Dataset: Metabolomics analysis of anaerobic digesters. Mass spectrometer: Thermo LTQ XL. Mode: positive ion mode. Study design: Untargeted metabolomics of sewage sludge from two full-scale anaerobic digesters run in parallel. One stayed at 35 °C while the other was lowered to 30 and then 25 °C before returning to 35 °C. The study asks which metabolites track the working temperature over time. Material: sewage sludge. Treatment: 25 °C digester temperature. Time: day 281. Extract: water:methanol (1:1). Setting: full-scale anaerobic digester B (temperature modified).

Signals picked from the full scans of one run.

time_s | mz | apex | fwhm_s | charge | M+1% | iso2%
1088 | 326.068 | 1.9e4 | 5 | - | - | -
1089 | 98.975 | 1.3e4 | 15 | - | - | -
1090 | 146.093 | 2.3e4 | 21 | - | - | -
1090 | 112.895 | 1.5e4 | 53 | - | - | -
1090 | 184.945 | 8.1e3 | 19 | - | - | -
1091 | 140.003 | 9.2e3 | 5 | - | - | -
1092 | 267.171 | 1.2e4 | 25 | - | - | -
1093 | 287.116 | 1.0e5 | 29 | - | - | -
1093 | 193.143 | 9.6e3 | 35 | - | - | -
1094 | 98.975 | 1.6e4 | 7 | - | - | -
1094 | 243.287 | 1.1e4 | 24 | - | - | -
1095 | 140.001 | 3.3e5 | 14 | - | - | -
1095 | 286.119 | 3.9e4 | 5 | - | - | -
1095 | 158.984 | 1.6e4 | 16 | - | - | -
1095 | 286.122 | 1.3e4 | 16 | - | - | -
1095 | 96.921 | 1.1e4 | 31 | - | - | -
1095 | 166.115 | 9.8e3 | 15 | - | - | -
1095 | 114.091 | 1.6e4 | 38 | - | - | -
1095 | 288.116 | 1.4e4 | 17 | - | - | -
1096 | 164.099 | 1.5e4 | 9 | - | - | -
1096 | 212.086 | 8.1e3 | 27 | - | - | -
1097 | 158.986 | 1.2e4 | 6 | - | - | -
1097 | 167.110 | 9.4e3 | 12 | - | - | -
1097 | 195.122 | 8.8e3 | 19 | - | - | -
1097 | 117.113 | 8.3e3 | 18 | - | - | -
1097 | 302.305 | 8.3e3 | 12 | - | - | -
1098 | 118.086 | 2.8e4 | 66 | - | - | -
1098 | 164.079 | 1.5e4 | 35 | - | - | -
1098 | 164.097 | 8.8e3 | 11 | - | - | -
1098 | 184.946 | 8.5e3 | 11 | - | - | -
1099 | 502.373 | 8.9e3 | 16 | - | - | -
1100 | 181.028 | 2.8e5 | 156 | - | - | -
1100 | 155.154 | 8.6e3 | 35 | - | - | -
1101 | 268.099 | 9.2e3 | 5 | - | - | -
1101 | 237.978 | 9.0e3 | 35 | - | - | -
1101 | 77.003 | 8.4e3 | 9 | - | - | -
1104 | 140.001 | 3.1e5 | 4 | - | - | -
1104 | 104.992 | 1.5e4 | 14 | - | - | -
1104 | 80.993 | 9.5e3 | 25 | - | - | -
1104 | 87.091 | 8.9e3 | 11 | - | - | -
1104 | 325.072 | 2.2e4 | 6 | - | - | -
1104 | 146.094 | 1.7e4 | 6 | - | - | -
1104 | 391.284 | 1.3e4 | 25 | - | - | -
1104 | 168.122 | 9.6e3 | 19 | - | - | -
1104 | 198.950 | 8.4e3 | 13 | - | - | -
1105 | 414.321 | 1.7e4 | 14 | - | - | -
1105 | 306.263 | 8.4e3 | 20 | - | - | -
1106 | 109.075 | 1.2e4 | 6 | - | - | -
1106 | 455.347 | 9.7e3 | 75 | - | - | -
1106 | 213.934 | 8.8e3 | 33 | - | - | -
1107 | 164.114 | 5.1e4 | 4 | - | - | -
1108 | 101.071 | 3.7e4 | 6 | - | - | -
1109 | 81.987 | 3.7e4 | 37 | - | - | -
1109 | 118.086 | 1.3e4 | 7 | - | - | -
1110 | 105.042 | 1.7e4 | 13 | - | - | -
1110 | 166.112 | 1.5e4 | 9 | - | - | -
1110 | 326.065 | 1.2e4 | 20 | - | - | -
1110 | 302.305 | 9.3e3 | 15 | - | - | -
1111 | 218.033 | 1.0e5 | 39 | - | - | -
1111 | 166.114 | 1.8e4 | 17 | - | - | -
1111 | 205.998 | 8.9e3 | 13 | - | - | -
1111 | 99.091 | 8.3e3 | 7 | - | - | -
1112 | 140.001 | 2.5e5 | 8 | - | - | -
1112 | 114.091 | 1.6e4 | 6 | - | - | -
1112 | 243.287 | 1.2e4 | 6 | - | - | -
1113 | 146.093 | 2.6e4 | 5 | - | - | -
1113 | 81.044 | 9.2e3 | 5 | - | - | -
1114 | 146.099 | 1.5e4 | 70 | - | - | -
1114 | 261.131 | 1.1e4 | 12 | - | - | -
1114 | 200.027 | 1.1e4 | 9 | - | - | -
1114 | 414.953 | 8.5e3 | 13 | - | - | -
1115 | 98.975 | 1.7e4 | 14 | - | - | -
1115 | 200.019 | 9.8e3 | 6 | - | - | -
1115 | 149.117 | 8.0e3 | 8 | - | - | -
1116 | 140.001 | 2.9e5 | 10 | - | - | -
1116 | 200.026 | 2.0e4 | 18 | - | - | -
1118 | 59.073 | 1.1e4 | 26 | - | - | -
1120 | 165.109 | 2.9e5 | 11 | - | - | -
1121 | 146.093 | 1.8e4 | 8 | - | - | -
1122 | 268.097 | 2.4e4 | 4 | 1 | 28 | -
1122 | 105.042 | 1.8e4 | 13 | - | - | -
1122 | 158.984 | 1.7e4 | 5 | - | - | -
1122 | 207.159 | 1.2e4 | 60 | - | - | -
1123 | 286.120 | 2.4e4 | 15 | - | - | -
1123 | 406.203 | 1.3e4 | 8 | - | - | -
1123 | 414.954 | 9.3e3 | 11 | - | - | -
1124 | 287.116 | 1.1e5 | 10 | - | - | -
1125 | 305.156 | 8.8e3 | 7 | - | - | -
1126 | 165.109 | 2.8e5 | 6 | - | - | -
1128 | 325.072 | 1.6e4 | 18 | - | - | -
1128 | 104.992 | 1.6e4 | 16 | - | - | -
1128 | 278.955 | 9.8e3 | 8 | - | - | -
1128 | 289.113 | 8.3e3 | 5 | - | - | -
1129 | 96.921 | 1.1e4 | 20 | - | - | -
1129 | 502.372 | 1.1e4 | 28 | - | - | -
1129 | 164.096 | 1.0e4 | 25 | - | - | -
1129 | 165.109 | 2.4e5 | 4 | - | - | -
1129 | 130.159 | 2.1e5 | 92 | - | - | -
1129 | 101.071 | 5.2e4 | 64 | - | - | -
1129 | 204.016 | 1.7e4 | 9 | - | - | -
1129 | 104.107 | 1.3e4 | 11 | - | - | -
1129 | 151.096 | 1.1e4 | 9 | - | - | -
1129 | 268.099 | 8.7e3 | 10 | - | - | -
1129 | 69.044 | 8.1e3 | 5 | - | - | -
1130 | 287.116 | 1.2e5 | 23 | - | - | -
1130 | 98.975 | 1.6e4 | 10 | - | - | -
1132 | 81.987 | 3.1e4 | 24 | - | - | -
1132 | 326.067 | 1.6e4 | 24 | - | - | -
1132 | 309.098 | 9.4e3 | 9 | - | - | -
1132 | 302.305 | 8.4e3 | 12 | - | - | -
1132 | 223.989 | 8.0e3 | 21 | - | - | -
1133 | 325.073 | 1.6e4 | 30 | - | - | -
1134 | 288.117 | 1.6e4 | 13 | - | - | -
1134 | 77.071 | 1.4e4 | 13 | - | - | -
1134 | 105.042 | 1.1e4 | 26 | - | - | -
1134 | 166.115 | 8.7e3 | 6 | - | - | -
1135 | 146.093 | 1.8e4 | 11 | - | - | -
1135 | 237.979 | 8.3e3 | 11 | - | - | -
1135 | 138.938 | 8.1e3 | 30 | - | - | -
1137 | 118.086 | 2.6e4 | 42 | - | - | -
1137 | 114.091 | 1.6e4 | 38 | - | - | -
1137 | 278.955 | 1.2e4 | 18 | - | - | -
1137 | 294.929 | 1.1e4 | 35 | - | - | -
1138 | 164.113 | 5.2e4 | 7 | - | - | -
1138 | 164.140 | 1.6e4 | 31 | - | - | -
1138 | 164.079 | 1.5e4 | 16 | - | - | -
1138 | 61.047 | 1.2e4 | 47 | - | - | -
1138 | 158.984 | 1.1e4 | 26 | - | - | -
1138 | 82.970 | 9.5e3 | 103 | - | - | -
1138 | 198.950 | 8.2e3 | 10 | - | - | -
1138 | 286.119 | 3.9e4 | 4 | - | - | -
1138 | 260.044 | 2.5e4 | 11 | - | - | -
1138 | 104.992 | 1.4e4 | 5 | - | - | -
1138 | 98.975 | 1.2e4 | 11 | - | - | -
1141 | 65.019 | 8.0e3 | 7 | - | - | -
1142 | 306.263 | 1.1e4 | 28 | - | - | -
1142 | 217.049 | 1.1e4 | 41 | - | - | -
1142 | 60.045 | 8.6e3 | 8 | - | - | -
1143 | 120.966 | 3.5e4 | 59 | - | - | -
1144 | 267.171 | 8.7e3 | 31 | - | - | -
1144 | 237.944 | 8.5e3 | 22 | - | - | -
1145 | 165.109 | 2.7e5 | 4 | - | - | -
1145 | 193.143 | 9.6e3 | 13 | - | - | -
1145 | 523.302 | 9.2e3 | 22 | - | - | -
1146 | 420.279 | 1.1e4 | 4 | - | - | -
1146 | 261.130 | 9.6e3 | 11 | - | - | -
1147 | 164.079 | 1.9e4 | 10 | - | - | -
1147 | 286.123 | 1.6e4 | 4 | - | - | -
1148 | 164.106 | 8.9e4 | 6 | - | - | -
1148 | 59.059 | 3.6e4 | 10 | - | - | -
1148 | 200.027 | 1.3e4 | 14 | - | - | -
1148 | 200.019 | 1.2e4 | 42 | - | - | -
1148 | 325.068 | 1.2e4 | 9 | - | - | -
1148 | 155.154 | 9.7e3 | 25 | - | - | -
1150 | 124.095 | 1.3e4 | 13 | - | - | -
1151 | 80.993 | 1.1e4 | 10 | - | - | -
1153 | 207.993 | 8.1e3 | 19 | - | - | -
1154 | 158.984 | 1.2e4 | 24 | - | - | -
1155 | 288.118 | 1.4e4 | 13 | - | - | -
1155 | 218.996 | 1.1e4 | 8 | - | - | -
1155 | 112.895 | 2.1e4 | 29 | - | - | -
1156 | 286.106 | 1.9e4 | 20 | - | - | -
1156 | 435.250 | 1.5e4 | 8 | - | - | -
1157 | 286.120 | 1.9e4 | 7 | - | - | -
1158 | 256.938 | 1.4e4 | 11 | - | - | -
1158 | 212.086 | 8.6e3 | 40 | - | - | -
1159 | 163.968 | 1.2e5 | 7 | - | - | -
1159 | 98.975 | 1.2e4 | 13 | - | - | -
1160 | 146.093 | 2.3e4 | 6 | - | - | -
1160 | 124.087 | 9.8e3 | 9 | - | - | -
1161 | 114.091 | 1.5e4 | 18 | - | - | -
1161 | 164.126 | 8.9e3 | 11 | - | - | -
1163 | 167.963 | 4.3e4 | 40 | - | - | -
1163 | 59.059 | 2.3e4 | 7 | - | - | -
1163 | 83.060 | 1.0e4 | 13 | - | - | -
1163 | 200.027 | 9.1e3 | 17 | - | - | -
1164 | 118.086 | 2.7e4 | 23 | - | - | -
1165 | 112.895 | 1.8e4 | 6 | - | - | -
1165 | 286.121 | 1.8e4 | 15 | - | - | -
1165 | 193.143 | 1.1e4 | 12 | - | - | -
1165 | 289.113 | 8.6e3 | 52 | - | - | -
1166 | 309.098 | 9.6e3 | 41 | - | - | -
1167 | 74.096 | 1.4e5 | 40 | - | - | -
1168 | 131.162 | 1.1e4 | 13 | - | - | -
1168 | 449.216 | 1.0e4 | 27 | - | - | -
1168 | 87.091 | 9.0e3 | 11 | - | - | -
1169 | 479.276 | 1.3e4 | 48 | - | - | -
1169 | 306.263 | 9.2e3 | 25 | - | - | -
1170 | 178.125 | 2.7e4 | 58 | - | - | -
1170 | 268.097 | 2.6e4 | 4 | - | - | -
1170 | 227.001 | 1.0e4 | 24 | - | - | -
1170 | 96.921 | 1.0e4 | 26 | - | - | -
1170 | 100.112 | 9.3e3 | 5 | - | - | -
1171 | 326.068 | 1.7e4 | 11 | - | - | -
1171 | 288.119 | 1.4e4 | 8 | - | - | -
1171 | 104.992 | 1.2e4 | 13 | - | - | -
1171 | 243.287 | 1.1e4 | 16 | - | - | -
1171 | 98.975 | 9.4e3 | 14 | - | - | -
1171 | 223.989 | 8.5e3 | 9 | - | - | -
1172 | 114.091 | 1.9e4 | 18 | - | - | -
1172 | 507.328 | 9.8e3 | 8 | - | - | -
1172 | 141.005 | 9.3e3 | 21 | - | - | -
1172 | 104.107 | 1.2e4 | 44 | - | - | -
1173 | 325.072 | 1.6e4 | 16 | - | - | -
1174 | 146.094 | 3.4e4 | 6 | - | - | -
1174 | 325.072 | 1.7e4 | 9 | - | - | -
1175 | 165.109 | 2.9e5 | 48 | - | - | -
1175 | 180.950 | 1.9e4 | 13 | - | - | -
1175 | 286.108 | 1.4e4 | 5 | - | - | -
1176 | 98.975 | 1.0e4 | 9 | - | - | -
1178 | 114.091 | 1.5e4 | 6 | - | - | -
1178 | 217.049 | 8.7e3 | 40 | - | - | -
1181 | 88.075 | 9.3e4 | 152 | - | - | -
1181 | 326.066 | 2.0e4 | 18 | - | - | -
1181 | 77.071 | 1.8e4 | 22 | - | - | -
1181 | 105.042 | 1.5e4 | 9 | - | - | -
1181 | 155.154 | 1.1e4 | 33 | - | - | -
1182 | 140.001 | 2.3e5 | 47 | - | - | -
1182 | 207.993 | 1.0e4 | 13 | - | - | -
1184 | 325.073 | 2.3e4 | 5 | - | - | -
1184 | 104.992 | 1.7e4 | 7 | - | - | -
1184 | 164.079 | 1.6e4 | 29 | - | - | -
1184 | 164.140 | 1.5e4 | 13 | - | - | -
1184 | 164.094 | 1.0e4 | 13 | - | - | -
1184 | 166.116 | 8.0e3 | 26 | - | - | -
1186 | 151.096 | 1.2e4 | 7 | - | - | -
1188 | 180.978 | 3.6e4 | 43 | - | - | -
1188 | 268.097 | 2.5e4 | 18 | - | - | -
1188 | 326.067 | 1.1e4 | 20 | - | - | -
1188 | 139.991 | 8.9e3 | 7 | - | - | -
1189 | 286.123 | 1.5e4 | 11 | - | - | -
1189 | 330.336 | 8.6e3 | 11 | - | - | -
1189 | 138.938 | 8.5e3 | 11 | - | - | -
1190 | 101.071 | 4.5e4 | 10 | - | - | -
1190 | 184.045 | 1.0e4 | 22 | - | - | -
1191 | 158.153 | 1.0e4 | 15 | - | - | -
1193 | 164.140 | 1.6e4 | 18 | - | - | -
1193 | 167.110 | 1.2e4 | 22 | - | - | -
1194 | 302.305 | 1.2e4 | 22 | - | - | -
1195 | 164.107 | 9.6e4 | 9 | - | - | -
1195 | 398.002 | 8.5e3 | 15 | - | - | -
1196 | 286.106 | 2.1e4 | 30 | - | - | -
1196 | 200.027 | 1.0e4 | 5 | - | - | -
1196 | 200.019 | 9.1e3 | 11 | - | - | -
1197 | 83.060 | 1.2e4 | 14 | - | - | -
1197 | 183.976 | 9.3e3 | 16 | - | - | -
1198 | 81.987 | 3.2e4 | 25 | - | - | -
1198 | 364.091 | 2.8e4 | 146 | - | - | -
1198 | 183.047 | 1.8e4 | 13 | - | - | -
1198 | 112.895 | 1.8e4 | 10 | - | - | -
1198 | 286.122 | 1.5e4 | 14 | - | - | -
1198 | 306.264 | 8.6e3 | 15 | - | - | -
1199 | 164.115 | 2.2e4 | 9 | - | - | -
1199 | 118.086 | 1.6e4 | 18 | - | - | -
1200 | 326.067 | 1.7e4 | 17 | - | - | -
1200 | 199.180 | 1.1e4 | 14 | - | - | -
1201 | 104.107 | 1.2e4 | 8 | - | - | -
1202 | 286.107 | 2.2e4 | 28 | - | - | -
1202 | 114.091 | 1.6e4 | 15 | - | - | -
1203 | 289.112 | 1.2e4 | 14 | - | - | -
1205 | 267.171 | 8.3e3 | 29 | - | - | -
1206 | 309.099 | 9.0e3 | 43 | - | - | -
1206 | 382.028 | 8.9e3 | 14 | - | - | -
1207 | 150.094 | 1.7e4 | 20 | - | - | -
1207 | 182.947 | 1.2e4 | 49 | - | - | -
1207 | 81.044 | 9.7e3 | 54 | - | - | -
1208 | 124.094 | 1.8e4 | 69 | - | - | -
1208 | 114.091 | 1.5e4 | 6 | - | - | -
1208 | 502.373 | 1.0e4 | 16 | - | - | -
1208 | 507.328 | 9.4e3 | 18 | - | - | -
1208 | 158.986 | 9.3e3 | 16 | - | - | -
1209 | 286.120 | 2.2e4 | 38 | - | - | -
1209 | 288.117 | 1.7e4 | 18 | - | - | -
1210 | 105.042 | 1.1e4 | 10 | - | - | -
1210 | 166.116 | 9.3e3 | 10 | - | - | -
1210 | 286.128 | 8.8e3 | 8 | - | - | -
1210 | 261.130 | 8.7e3 | 12 | - | - | -
1211 | 243.287 | 9.4e3 | 25 | - | - | -
1212 | 200.026 | 1.6e4 | 5 | - | - | -
1212 | 398.002 | 9.4e3 | 8 | - | - | -
1213 | 141.005 | 1.1e4 | 14 | - | - | -
1213 | 138.938 | 9.9e3 | 22 | - | - | -
1213 | 286.100 | 9.9e3 | 11 | - | - | -
1213 | 523.301 | 9.7e3 | 40 | - | - | -
1214 | 165.109 | 3.1e5 | 11 | - | - | -
1214 | 74.096 | 1.4e5 | 16 | - | - | -
1214 | 325.073 | 1.6e4 | 24 | - | - | -
1214 | 455.347 | 9.2e3 | 54 | - | - | -
1215 | 286.108 | 2.5e4 | 14 | - | - | -
1215 | 358.367 | 8.1e3 | 9 | - | - | -
1216 | 406.202 | 8.4e3 | 16 | - | - | -
1216 | 60.057 | 8.2e3 | 4 | - | - | -
1217 | 98.975 | 1.5e4 | 25 | - | - | -
1217 | 83.060 | 1.3e4 | 11 | - | - | -
1217 | 212.087 | 9.1e3 | 15 | - | - | -
1217 | 326.067 | 1.2e4 | 20 | - | - | -
1218 | 77.071 | 9.2e3 | 12 | - | - | -
1218 | 207.158 | 8.0e3 | 23 | - | - | -
1219 | 164.119 | 1.6e4 | 33 | - | - | -
1219 | 164.100 | 1.6e4 | 18 | - | - | -
1220 | 59.061 | 1.5e4 | 7 | - | - | -
1220 | 164.120 | 1.4e4 | 23 | - | - | -
1220 | 269.099 | 9.5e3 | 29 | - | - | -
1220 | 166.966 | 8.9e3 | 10 | - | - | -
1220 | 288.121 | 8.2e3 | 10 | - | - | -
1221 | 183.975 | 9.9e3 | 14 | - | - | -
1222 | 165.109 | 2.9e5 | 7 | 1 | 6 | -
1222 | 112.895 | 1.3e4 | 21 | - | - | -
1222 | 139.990 | 9.4e3 | 14 | - | - | -
1222 | 60.057 | 8.7e3 | 13 | - | - | -
1222 | 199.180 | 8.6e3 | 17 | - | - | -
1223 | 101.071 | 5.1e4 | 41 | - | - | -
1223 | 242.087 | 2.5e4 | 22 | - | - | -
1224 | 305.087 | 8.5e3 | 24 | - | - | -
1226 | 164.095 | 1.1e4 | 24 | - | - | -
1226 | 325.072 | 1.7e4 | 5 | - | - | -
1226 | 146.094 | 1.6e4 | 18 | - | - | -
1227 | 268.097 | 1.7e4 | 3 | - | - | -
1227 | 326.067 | 1.6e4 | 29 | - | - | -
1229 | 165.109 | 2.7e5 | 5 | - | - | -
1229 | 223.005 | 1.3e4 | 49 | - | - | -
1230 | 164.140 | 1.8e4 | 23 | - | - | -
1230 | 330.336 | 8.8e3 | 14 | - | - | -
1231 | 398.002 | 9.7e3 | 21 | - | - | -
1232 | 112.895 | 2.2e4 | 12 | - | - | -
1232 | 325.071 | 1.6e4 | 9 | - | - | -
1232 | 105.042 | 1.2e4 | 14 | - | - | -
1232 | 286.128 | 9.2e3 | 18 | - | - | -
1233 | 165.109 | 3.2e5 | 12 | - | - | -
1233 | 130.159 | 1.9e5 | 52 | - | - | -
1233 | 302.305 | 8.4e3 | 30 | - | - | -
1234 | 158.012 | 3.8e4 | 18 | - | - | -
1234 | 268.097 | 2.1e4 | 10 | - | - | -
1234 | 288.117 | 1.9e4 | 11 | - | - | -
1234 | 391.284 | 1.4e4 | 7 | - | - | -
1234 | 274.274 | 8.1e3 | 10 | - | - | -
1235 | 146.093 | 1.6e4 | 24 | - | - | -
1235 | 286.123 | 1.4e4 | 12 | - | - | -
1236 | 98.975 | 1.3e4 | 15 | - | - | -
1240 | 370.295 | 1.4e4 | 23 | - | - | -
1241 | 207.159 | 9.4e3 | 14 | - | - | -
1242 | 77.071 | 1.2e4 | 14 | - | - | -
1242 | 193.143 | 9.1e3 | 16 | - | - | -
1243 | 64.015 | 3.6e5 | 8 | - | - | -
1243 | 164.116 | 2.8e4 | 27 | - | - | -
1243 | 289.113 | 1.0e4 | 32 | - | - | -
1246 | 204.141 | 1.7e4 | 7 | - | - | -
1246 | 288.117 | 1.3e4 | 26 | - | - | -
1246 | 286.128 | 8.9e3 | 10 | - | - | -
1248 | 199.180 | 9.9e3 | 56 | - | - | -
1248 | 155.154 | 9.0e3 | 21 | - | - | -
1249 | 165.109 | 3.0e5 | 7 | - | - | -
1250 | 326.068 | 1.9e4 | 4 | - | - | -
1250 | 414.321 | 1.7e4 | 16 | - | - | -
1250 | 358.367 | 9.6e3 | 11 | - | - | -
1251 | 112.896 | 1.8e4 | 23 | - | - | -
1251 | 325.072 | 1.8e4 | 15 | - | - | -
1252 | 101.071 | 6.2e4 | 87 | - | - | -
1252 | 120.966 | 2.0e4 | 7 | - | - | -
1253 | 165.109 | 3.2e5 | 4 | - | - | -
1253 | 182.031 | 9.1e3 | 8 | - | - | -
1253 | 268.103 | 1.9e4 | 38 | - | - | -
1253 | 354.941 | 9.1e3 | 14 | - | - | -
1254 | 268.097 | 1.8e4 | 23 | - | - | -
1255 | 286.120 | 2.3e4 | 33 | - | - | -
1255 | 104.107 | 9.8e3 | 23 | - | - | -
1256 | 326.065 | 1.8e4 | 16 | - | - | -
1256 | 184.045 | 1.0e4 | 22 | - | - | -
1256 | 200.026 | 8.8e3 | 7 | - | - | -
1257 | 114.091 | 1.8e4 | 13 | - | - | -
1257 | 267.172 | 1.1e4 | 24 | - | - | -
1257 | 449.218 | 9.2e3 | 6 | - | - | -
1257 | 104.106 | 8.4e3 | 9 | - | - | -
1258 | 114.091 | 1.7e4 | 9 | - | - | -
1258 | 164.093 | 8.9e3 | 17 | - | - | -
1259 | 325.072 | 1.9e4 | 8 | - | - | -
1259 | 164.140 | 1.3e4 | 14 | - | - | -
1259 | 131.162 | 1.1e4 | 25 | - | - | -
1260 | 104.992 | 1.6e4 | 21 | - | - | -
1260 | 151.096 | 9.2e3 | 16 | - | - | -
1260 | 286.099 | 8.3e3 | 6 | - | - | -
1261 | 309.098 | 8.6e3 | 24 | - | - | -
1262 | 59.059 | 2.1e4 | 13 | - | - | -
1262 | 77.071 | 1.0e4 | 18 | - | - | -
1262 | 64.015 | 3.4e5 | 9 | - | - | -
1263 | 164.106 | 4.9e4 | 8 | - | - | -
1265 | 120.966 | 2.6e4 | 32 | - | - | -
1265 | 325.072 | 1.5e4 | 7 | - | - | -
1266 | 164.098 | 1.4e4 | 32 | - | - | -
1266 | 164.121 | 1.4e4 | 9 | - | - | -
1266 | 124.095 | 9.5e3 | 12 | - | - | -
1266 | 59.061 | 8.4e3 | 12 | - | - | -
1267 | 163.968 | 5.8e4 | 4 | - | - | -
1267 | 164.096 | 1.1e4 | 24 | - | - | -
1267 | 240.999 | 8.5e3 | 8 | - | - | -
1268 | 181.028 | 1.7e5 | 91 | 1 | 6 | -
1268 | 286.122 | 1.5e4 | 6 | - | - | -
1268 | 83.060 | 9.7e3 | 12 | - | - | -
1268 | 60.043 | 8.2e3 | 14 | - | - | -
1269 | 260.044 | 8.1e3 | 14 | - | - | -
